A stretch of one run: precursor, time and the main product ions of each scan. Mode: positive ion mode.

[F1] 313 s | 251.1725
- S (25-100%): 110.0812, 178.1487, 251.1722
- M (5-25%): 135.0991, 138.0742, 158.0953, 166.0765, 190.1531, 195.1332, 223.1754

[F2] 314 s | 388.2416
- S (25-100%): 179.1328, 207.1327, 209.1469, 304.1926, 334.2094
- M (5-25%): 181.1498, 226.1711, 305.1929, 352.2139, 370.2343

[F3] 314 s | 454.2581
- S (25-100%): 245.1483, 273.1473, 275.1628, 370.2100, 371.2137
- M (5-25%): 136.0881, 246.1504, 382.2060, 400.2256, 418.2411

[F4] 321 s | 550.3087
- S (25-100%): 209.1461, 514.2847, 515.2858
- M (5-25%): 179.1323, 436.2494, 496.2715, 497.2773, 516.2910, 532.3030, 550.3016

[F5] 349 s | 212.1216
- S (25-100%): 125.0801, 195.0934
- M (5-25%): 105.0416, 111.0549, 126.0883, 139.0090, 140.1192, 146.9482, 153.0804, 203.9865

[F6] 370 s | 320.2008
- S (25-100%): 233.1499, 261.1458, 320.2001
- M (5-25%): 136.0876, 155.0943, 188.1253, 216.1225, 234.1564, 262.1506, 303.1674

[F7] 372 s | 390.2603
- S (25-100%): 179.1335, 181.1492, 209.1482, 211.1611, 238.1760, 304.1944, 306.2086
- M (5-25%): 136.0714, 207.1286, 336.2235

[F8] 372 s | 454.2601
- S (25-100%): 136.0734, 245.1495, 275.1646, 304.1911, 370.2087
- M (5-25%): 98.1075, 141.1108, 268.1277, 269.1335, 400.2246

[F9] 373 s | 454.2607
- S (25-100%): 136.0722, 245.1552, 268.1281, 273.1518, 275.1649, 286.1677, 292.1901, 304.1945, 370.2050, 400.2278

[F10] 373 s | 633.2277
- S (25-100%): 136.0742, 268.1271
- M (5-25%): 269.1313
- W (0-5%): 235.1270, 260.2208, 270.1346, 342.1580, 399.1470, 486.2714, 573.3120

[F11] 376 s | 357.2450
- S (25-100%): 130.0611, 147.0894, 183.1635, 260.1861
- M (5-25%): 183.1281, 211.1625, 261.1842, 285.1998, 306.1674, 357.2482

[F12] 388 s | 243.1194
- S (25-100%): 141.0772, 197.1093, 225.1042
- M (5-25%): 132.0754, 198.1055
- W (0-5%): 98.9934, 134.0694, 181.1578, 226.1050, 236.0279

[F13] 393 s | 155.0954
- S (25-100%): 127.0992, 155.0976
- M (5-25%): 98.0659, 99.0613, 99.0959, 100.9391, 104.9938, 113.0392, 125.0830, 125.9788

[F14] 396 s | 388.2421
- S (25-100%): 179.1332, 181.1471, 207.1318, 209.1494, 211.1649, 238.1746, 304.1960, 306.2066, 334.2059
- M (5-25%): 316.2016

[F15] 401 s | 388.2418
- S (25-100%): 179.1312, 181.1473, 207.1353, 209.1469, 304.1958, 306.2056
- M (5-25%): 112.0580, 238.1752, 334.2029, 370.2271

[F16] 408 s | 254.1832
- S (25-100%): 195.1305
- M (5-25%): 125.0836, 155.0970, 167.1321, 194.1417, 196.1336
- W (0-5%): 149.0893, 162.0850, 170.0660, 184.1046

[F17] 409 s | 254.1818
- S (25-100%): 195.1300
- M (5-25%): 98.0699, 125.0810, 155.0986, 167.1315, 196.1322
- W (0-5%): 122.1024, 168.1335, 194.1156, 198.1459

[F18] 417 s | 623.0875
- S (25-100%): 478.0313, 540.0546, 558.0669, 623.0870
- M (5-25%): 331.9830, 394.0057, 414.0127, 416.0095, 456.0274, 476.0356

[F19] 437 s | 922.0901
- S (25-100%): 922.0942
- M (5-25%): 136.0745, 262.9120, 396.1525, 406.0322, 566.0248, 620.6838, 630.1128, 708.7374, 790.0743

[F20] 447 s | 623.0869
- S (25-100%): 478.0319, 540.0541, 558.0677, 623.0871
- M (5-25%): 331.9827, 394.0064, 414.0142, 416.0100, 456.0262, 476.0355

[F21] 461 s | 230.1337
- S (25-100%): 184.1237, 230.1348
- M (5-25%): 134.1073, 139.1005, 159.0926, 167.0094, 183.9327, 202.9912, 203.9569, 212.1215

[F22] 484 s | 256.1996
- S (25-100%): 169.1492, 197.1457
- M (5-25%): 98.0646, 99.0674, 124.1203, 152.1205, 170.1557, 195.1328, 198.1512, 239.1698

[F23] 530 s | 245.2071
- S (25-100%): 144.0936, 151.1363, 197.1458, 243.1557
- M (5-25%): 95.0664, 129.0785, 141.0802, 152.1422, 155.0957, 198.1489

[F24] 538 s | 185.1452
- S (25-100%): 112.1216, 114.1013, 140.1187
- M (5-25%): 95.0713, 98.1041, 113.0463, 113.0716, 128.0679, 178.9961, 185.1442

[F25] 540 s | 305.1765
- S (25-100%): 112.0861, 136.0723, 152.0697, 162.1049, 208.1126
- M (5-25%): 120.0911, 130.0612, 144.0916, 153.0512, 259.1653

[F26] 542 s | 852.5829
- S (25-100%): 852.5849
- M (5-25%): 136.0726, 226.1357, 229.1727, 348.1035
- W (0-5%): 201.0995, 209.1075, 349.1096, 850.5537, 850.5834

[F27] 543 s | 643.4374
- S (25-100%): 155.0959, 183.1647, 211.1626, 342.2677
- M (5-25%): 127.0978, 136.0720, 217.1511, 229.1726, 343.2757, 643.4319

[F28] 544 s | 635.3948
- S (25-100%): 217.1373, 314.1990
- M (5-25%): 136.0735, 183.1676, 211.1626, 296.1868, 315.2035, 348.1012, 419.2671, 427.2945

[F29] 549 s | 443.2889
- S (25-100%): 183.1276, 211.1629
- M (5-25%): 136.0885, 183.1617, 184.1353, 197.1473, 212.1662, 217.1365, 233.1521
- W (0-5%): 130.0594

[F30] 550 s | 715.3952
- S (25-100%): 136.0752, 169.1494, 197.1471, 227.1254, 244.1541, 326.1979, 326.2354, 327.2075, 348.0991, 372.1902

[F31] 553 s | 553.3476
- S (25-100%): 213.1051, 230.1334
- M (5-25%): 136.0873, 183.1278, 211.1652, 231.1347
- W (0-5%): 133.0696, 167.0992, 183.1629, 236.1569

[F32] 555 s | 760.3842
- S (25-100%): 203.1192, 213.1057, 284.1490, 487.2265
- M (5-25%): 185.1085, 229.1751, 274.1613, 348.1011, 486.2598, 488.2346

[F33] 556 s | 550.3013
- S (25-100%): 136.0872, 197.1433, 223.1262
- M (5-25%): 169.1461, 229.1726, 230.1363, 312.1833, 348.1013, 429.2449, 548.3172

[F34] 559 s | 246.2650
- S (25-100%): 246.2644
- M (5-25%): 106.0986, 112.0306, 149.0483, 154.0927, 156.0994, 173.0738, 228.1080, 228.1276, 228.2451

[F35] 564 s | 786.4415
- S (25-100%): 213.1054, 229.1743, 284.1512, 487.2299
- M (5-25%): 214.1125, 230.1797, 300.2147, 488.2269, 512.3184, 558.2712

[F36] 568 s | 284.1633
- S (25-100%): 130.0754
- M (5-25%): 101.0589, 124.0877, 126.1018, 140.0679, 152.0736, 159.1062, 170.0696, 237.0884
- W (0-5%): 186.0850

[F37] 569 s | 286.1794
- S (25-100%): 130.0758, 267.1143
- M (5-25%): 125.0703, 126.0646, 154.0982, 169.0946, 196.1053, 224.0985, 226.2340, 268.1151

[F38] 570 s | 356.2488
- S (25-100%): 98.0666, 197.1475
- M (5-25%): 126.0647, 129.0760, 132.1169, 141.1129, 152.0767, 169.1122, 194.1014, 199.0893

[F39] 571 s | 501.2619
- S (25-100%): 173.1448, 201.1412, 299.1284
- M (5-25%): 120.0920, 174.1462, 183.1249, 197.1452, 199.1282, 229.1395, 272.1805

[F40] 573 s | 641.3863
- S (25-100%): 120.0920, 183.1650, 211.1644, 229.1754, 286.2011, 330.2464
- M (5-25%): 181.1122, 245.1516, 425.2565, 538.3503

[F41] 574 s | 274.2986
- S (25-100%): 274.2985
- M (5-25%): 256.2863
- W (0-5%): 102.1005, 106.0943, 164.0663, 210.1352, 212.2513, 230.2674, 231.2748, 257.2899

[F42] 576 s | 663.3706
- S (25-100%): 663.3688
- M (5-25%): 120.0910, 229.1764, 261.1492, 286.1519, 300.1804, 353.2517, 358.1976, 513.2424, 622.0664

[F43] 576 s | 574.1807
- S (25-100%): 136.0735, 263.1642, 361.2269
- M (5-25%): 97.0390, 137.0744, 227.0854, 264.1645, 265.1720, 360.2246, 572.3542

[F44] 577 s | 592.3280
- S (25-100%): 445.2457, 592.3295
- M (5-25%): 136.0825, 269.1065, 348.1777, 382.2137, 446.2422
- W (0-5%): 185.1568, 446.2764, 447.2365

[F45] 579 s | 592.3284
- S (25-100%): 445.2443, 592.3284
- M (5-25%): 157.1105, 162.1043, 211.1326, 230.1426, 384.1896, 405.1654, 412.1870, 446.2422

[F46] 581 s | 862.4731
- S (25-100%): 263.1615, 326.1990, 372.1896, 471.2658
- M (5-25%): 169.1479, 197.1454, 264.1661, 443.2680, 588.3562, 600.3161

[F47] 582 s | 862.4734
- S (25-100%): 263.1627, 326.2003, 372.1884, 471.2666
- M (5-25%): 169.1478, 197.1451, 264.1656, 443.2711, 588.3661, 600.3198

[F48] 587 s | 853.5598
- S (25-100%): 183.1642, 211.1612, 266.1336, 324.2559, 385.2208, 413.2197, 441.3483, 510.2800, 595.3803, 623.3785

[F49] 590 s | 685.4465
- S (25-100%): 685.4525
- M (5-25%): 327.1572, 345.2047, 429.2822, 572.3621, 622.0828, 683.4430
- W (0-5%): 211.1586, 263.1588, 425.2381

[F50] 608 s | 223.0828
- S (25-100%): 137.0799, 209.0271
- M (5-25%): 96.9452, 109.0844, 132.0795, 149.1460, 153.9984, 155.9809, 191.0191, 207.0512

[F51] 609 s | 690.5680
- S (25-100%): 549.5379, 550.5391, 551.5455
- M (5-25%): 111.1238, 217.1016, 239.2528, 280.2853, 330.0841, 369.1826, 552.5596

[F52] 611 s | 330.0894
- S (25-100%): 136.0738
- M (5-25%): 137.0796, 149.0728, 163.1277, 188.1579, 225.0601, 234.1734, 330.0926
- W (0-5%): 126.1005, 283.1917

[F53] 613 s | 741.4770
- S (25-100%): 255.1370, 283.1342, 380.1922, 381.1969, 493.2906
- M (5-25%): 120.0914, 245.1126, 284.1367, 417.1859, 465.2884

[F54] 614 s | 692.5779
- S (25-100%): 549.5410, 550.5415, 551.5532
- M (5-25%): 237.2438, 239.2484, 280.2887, 313.3026, 336.1879, 337.1231, 552.5533

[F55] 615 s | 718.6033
- S (25-100%): 575.5483, 577.5753
- M (5-25%): 187.1254, 239.2659, 265.2842, 330.0912, 383.2455, 471.4490, 578.5793, 622.0840

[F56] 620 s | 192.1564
- S (25-100%): 119.0591, 192.1551
- M (5-25%): 116.9751, 120.0581, 124.0889, 134.0737, 135.0583, 153.1022, 161.1062, 174.9729

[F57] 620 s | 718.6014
- S (25-100%): 575.5594, 577.5681, 578.5681
- M (5-25%): 237.2404, 241.7951, 406.2197, 409.2072, 416.1756, 576.5600, 579.5751

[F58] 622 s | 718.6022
- S (25-100%): 575.5518, 577.5710, 578.5789
- M (5-25%): 136.0721, 149.1427, 194.1344, 525.7117, 576.5610, 579.5745, 716.3414

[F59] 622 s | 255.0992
- S (25-100%): 181.0930, 209.0885, 227.1023
- M (5-25%): 103.0651, 109.1135, 144.1123, 154.0783, 182.0733, 210.0965, 228.1035

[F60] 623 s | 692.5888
- S (25-100%): 549.5377, 550.5381, 551.5502, 552.5532
- M (5-25%): 95.1016, 97.1094, 123.1289, 239.2578, 284.1266, 313.3089

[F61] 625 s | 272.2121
- S (25-100%): 151.1596, 195.1556, 225.1214
- M (5-25%): 119.0962, 149.1436, 158.1178, 163.1641, 167.1559, 196.1590, 226.1211

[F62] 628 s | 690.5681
- S (25-100%): 549.5350, 550.5396, 551.5515
- M (5-25%): 97.1108, 239.2605, 280.2917, 282.3011, 311.2897, 313.3030, 552.5554

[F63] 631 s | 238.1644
- S (25-100%): 178.1376
- M (5-25%): 119.0934, 121.1019, 136.1233, 146.0759, 148.0915, 179.1365, 184.0497, 185.0627, 238.1617

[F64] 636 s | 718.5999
- S (25-100%): 575.5546, 577.5710, 578.5801
- M (5-25%): 121.1116, 151.1655, 265.2718, 286.1249, 437.2247, 438.2621, 576.5593

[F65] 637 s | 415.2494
- S (25-100%): 119.0961, 135.0928
- M (5-25%): 107.0956, 120.0981, 128.0901, 156.0484, 209.1511, 299.1147, 305.2585, 306.1395

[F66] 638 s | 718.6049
- S (25-100%): 577.5737, 578.5729
- M (5-25%): 109.1104, 265.2720, 313.2934, 437.2336, 438.2314, 575.5690, 576.5604, 579.5607

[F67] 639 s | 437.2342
- S (25-100%): 437.2325
- M (5-25%): 132.0876, 182.1427, 197.0382, 203.9580, 226.1703, 232.0764, 263.0724, 400.7390, 435.3407

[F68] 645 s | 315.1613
- S (25-100%): 124.0866, 130.0760, 138.1015, 146.0706, 158.0731, 160.0883, 170.0958, 273.1451, 315.1595
- M (5-25%): 159.0815

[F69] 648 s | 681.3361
- S (25-100%): 681.3361
- M (5-25%): 315.1758, 538.5369, 589.3019, 591.3268, 592.3354, 635.3243, 678.5178, 679.5237
- W (0-5%): 451.2212

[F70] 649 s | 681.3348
- S (25-100%): 681.3321
- M (5-25%): 137.1431, 537.5369, 538.5435, 589.2992, 591.3362, 622.0867, 635.3345, 678.5205, 679.5315

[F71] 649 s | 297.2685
- S (25-100%): 267.0239, 268.0179, 281.0791, 283.0561
- M (5-25%): 137.0830, 209.0430, 225.0596, 226.0632, 265.0408, 285.0486

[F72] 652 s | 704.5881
- S (25-100%): 563.5500, 564.5642
- M (5-25%): 137.1357, 185.1195, 194.1138, 239.2598, 294.3069, 356.0082, 371.1990, 390.3332

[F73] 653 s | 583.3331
- S (25-100%): 245.1311, 267.1692, 293.1557, 303.1151, 351.2271, 410.1507, 448.2355, 523.2766, 558.0754, 562.3672

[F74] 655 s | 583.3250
- S (25-100%): 583.3235
- M (5-25%): 169.1036, 189.1067, 218.0712, 237.1323, 245.1026, 269.1577, 281.2003, 337.2723, 510.2646

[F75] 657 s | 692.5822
- S (25-100%): 549.5364, 550.5383, 551.5504, 552.5536
- M (5-25%): 121.1138, 239.2583, 280.2870, 282.3055, 313.3043, 553.5667

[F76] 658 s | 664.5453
- S (25-100%): 523.5193
- M (5-25%): 211.2207, 305.1575, 337.1310, 347.2494, 351.2497, 370.2245, 381.1714, 521.4966, 524.5186

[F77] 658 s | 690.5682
- S (25-100%): 549.5375, 551.5542, 552.5541
- M (5-25%): 95.0956, 237.2386, 239.2568, 280.2854, 282.3022, 313.3025, 550.5390

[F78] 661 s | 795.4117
- S (25-100%): 795.4156
- M (5-25%): 115.0795, 135.0156, 349.0655, 495.2342, 600.4030, 749.4351, 750.4080
- W (0-5%): 563.4126, 625.3708

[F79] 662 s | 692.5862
- S (25-100%): 549.5395, 550.5414, 551.5533, 552.5566
- M (5-25%): 95.0961, 123.1271, 237.2390, 239.2567, 282.3046, 313.3047

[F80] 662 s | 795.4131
- S (25-100%): 795.4170
- M (5-25%): 136.0753, 173.0916, 211.1020, 212.9874, 357.1764, 383.2180, 421.1949, 433.2564, 706.4256

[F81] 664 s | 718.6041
- S (25-100%): 577.5724, 578.5718
- M (5-25%): 95.0958, 239.2604, 265.2697, 308.3201, 575.5549, 576.5646, 579.5833
- W (0-5%): 97.1109

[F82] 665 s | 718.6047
- S (25-100%): 577.5699, 578.5759
- M (5-25%): 239.2575, 575.5536, 576.5495, 579.5721
- W (0-5%): 135.1292, 164.0220, 280.2855, 311.2870

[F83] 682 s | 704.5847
- S (25-100%): 563.5550, 564.5601
- M (5-25%): 97.1112, 107.0942, 239.2528, 280.2847, 355.1063, 561.5425, 565.5738, 702.2905

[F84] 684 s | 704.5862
- S (25-100%): 563.5552, 564.5594
- M (5-25%): 121.1113, 135.1256, 137.0689, 331.1442, 355.1011, 561.5399, 562.5338, 565.5665

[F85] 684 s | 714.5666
- S (25-100%): 164.0218, 575.5549, 577.5717
- M (5-25%): 120.9760, 149.1405, 549.5369, 551.5567, 571.5246, 573.5286, 576.5647

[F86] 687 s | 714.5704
- S (25-100%): 164.0229, 575.5532, 577.5707
- M (5-25%): 120.9762, 237.2393, 551.5550, 573.5465, 576.5655, 578.5897, 714.5637

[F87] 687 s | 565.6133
- S (25-100%): 282.3036, 283.3073, 299.3332, 310.3391, 327.3611
- M (5-25%): 257.1728, 281.3231, 300.3272, 309.3486, 323.2008

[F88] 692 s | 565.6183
- S (25-100%): 282.3054, 283.3065, 310.3365, 311.3387
- M (5-25%): 281.3193, 299.3360, 309.3549, 327.3678, 477.2555, 563.4037

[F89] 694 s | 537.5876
- S (25-100%): 282.3038
- M (5-25%): 256.2843, 281.3182, 283.3085, 284.3173, 285.0764, 299.3302, 311.3243, 332.0517, 485.3559

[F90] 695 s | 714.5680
- S (25-100%): 164.0233, 575.5470, 577.5728
- M (5-25%): 120.9748, 549.5435, 551.5510, 552.5546, 573.5376, 576.5653, 578.5754

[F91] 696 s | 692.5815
- S (25-100%): 549.5359, 551.5519, 552.5524
- M (5-25%): 239.2574, 282.3002, 313.3008, 550.5366, 553.5557
- W (0-5%): 109.1072, 240.2535

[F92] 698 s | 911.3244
- S (25-100%): 554.0579
- M (5-25%): 555.0453, 556.0460, 609.2230, 642.1245, 909.5002, 911.3188
- W (0-5%): 257.2584, 485.1353, 893.8592

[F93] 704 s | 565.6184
- S (25-100%): 282.3033, 299.3314, 310.3383
- M (5-25%): 281.3204, 283.3107, 309.3518, 311.3396, 321.3386, 327.3650, 563.4365

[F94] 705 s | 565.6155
- S (25-100%): 282.3053, 283.3126, 310.3381
- M (5-25%): 281.3218, 299.3354, 309.3549, 311.3420, 327.3729, 328.3752, 562.4534

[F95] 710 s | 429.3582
- S (25-100%): 429.3579
- M (5-25%): 137.0802, 184.0846, 368.4193, 383.2684
- W (0-5%): 95.0589, 182.1388, 187.1244, 199.1854, 298.1928

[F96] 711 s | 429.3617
- S (25-100%): 429.3570
- M (5-25%): 167.1125, 170.0755, 189.0255, 192.0280, 251.1355, 319.3271, 368.4221, 427.2933, 427.3374

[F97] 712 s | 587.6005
- S (25-100%): 587.6018
- M (5-25%): 223.1089, 226.2026, 250.1984, 291.0849, 305.2745, 306.2758, 360.3601, 383.1809, 558.0912

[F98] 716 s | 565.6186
- S (25-100%): 282.3017, 310.3369
- M (5-25%): 281.3231, 283.3036, 299.3317, 309.3548, 311.3277, 321.3511, 327.3676, 339.3745

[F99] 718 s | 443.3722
- S (25-100%): 443.3744
- M (5-25%): 155.1191, 184.0878, 237.1320, 311.1804, 380.2533
- W (0-5%): 164.1618, 169.1485, 196.1230, 441.2361

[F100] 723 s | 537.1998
- S (25-100%): 282.3033, 299.0981
- M (5-25%): 223.0837, 225.0637, 267.0316, 283.0567, 283.3094, 285.0327, 299.3285, 355.1050

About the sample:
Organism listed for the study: Colostethus panamansis
Instrument: maXis
Extract: ethyl acetate
Medium: R2A broth
Setting: dorsal skin
Title: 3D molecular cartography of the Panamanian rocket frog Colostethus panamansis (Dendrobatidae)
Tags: Colostethus panamansis, 3D molecular cartography, skin-associated bacteria
Accession: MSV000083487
